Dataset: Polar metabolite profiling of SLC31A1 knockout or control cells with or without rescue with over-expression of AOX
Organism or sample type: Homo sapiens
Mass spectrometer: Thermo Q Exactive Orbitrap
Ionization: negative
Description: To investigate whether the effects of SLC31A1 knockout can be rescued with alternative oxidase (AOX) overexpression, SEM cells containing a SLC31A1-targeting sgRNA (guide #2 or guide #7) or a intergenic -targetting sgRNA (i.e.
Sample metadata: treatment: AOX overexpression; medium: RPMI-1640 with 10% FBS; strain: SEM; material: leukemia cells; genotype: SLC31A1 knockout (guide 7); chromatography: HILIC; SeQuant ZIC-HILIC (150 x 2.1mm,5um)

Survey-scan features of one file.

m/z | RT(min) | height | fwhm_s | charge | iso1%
254.930 | 17.97 | 1.0e5 | 21 | - | -
188.871 | 17.97 | 9.8e4 | 15 | - | -
468.856 | 17.99 | 4.1e5 | 21 | - | -
400.912 | 17.99 | 1.7e5 | 25 | - | -
478.858 | 17.99 | 9.1e4 | 19 | - | -
315.901 | 17.99 | 6.9e4 | 13 | - | -
579.813 | 18.00 | 1.4e6 | 16 | 1 | 13
402.885 | 18.00 | 5.6e5 | 23 | - | -
269.928 | 18.00 | 5.4e5 | 26 | - | -
613.302 | 18.00 | 5.0e5 | 22 | - | -
683.445 | 18.00 | 4.5e5 | 13 | - | -
825.232 | 18.00 | 4.1e5 | 20 | - | -
895.375 | 18.00 | 3.8e5 | 19 | - | -
134.973 | 18.00 | 3.3e5 | 29 | - | -
124.972 | 18.00 | 3.2e5 | 29 | - | -
739.763 | 18.00 | 2.8e5 | 9 | - | -
838.398 | 18.00 | 2.1e5 | 4 | - | -
979.349 | 18.00 | 1.7e5 | 7 | - | -
683.779 | 18.00 | 1.6e5 | 4 | - | -
311.939 | 18.00 | 1.6e5 | 19 | - | -
227.202 | 18.00 | 1.1e5 | 3 | - | -
73.728 | 18.00 | 8.6e4 | 9 | - | -
661.452 | 18.00 | 7.4e4 | 10 | - | -
458.910 | 18.00 | 6.9e4 | 4 | - | -
310.953 | 18.02 | 1.0e5 | 22 | - | -
483.875 | 18.02 | 8.8e4 | 13 | - | -
420.865 | 18.02 | 8.2e4 | 6 | - | -
206.950 | 18.02 | 1.0e6 | 31 | - | -
336.901 | 18.02 | 1.0e6 | 23 | - | -
789.409 | 18.02 | 7.2e5 | 19 | - | -
614.805 | 18.02 | 5.0e5 | 20 | - | -
294.922 | 18.02 | 4.6e5 | 15 | - | -
243.980 | 18.02 | 3.9e5 | 23 | - | -
168.962 | 18.02 | 2.4e5 | 31 | - | -
732.430 | 18.02 | 2.1e5 | 7 | - | -
297.915 | 18.02 | 1.9e5 | 16 | - | -
866.725 | 18.02 | 1.7e5 | 6 | - | -
182.005 | 18.02 | 1.4e5 | 6 | - | -
813.741 | 18.02 | 1.3e5 | 7 | - | -
334.948 | 18.02 | 1.1e5 | 10 | - | -
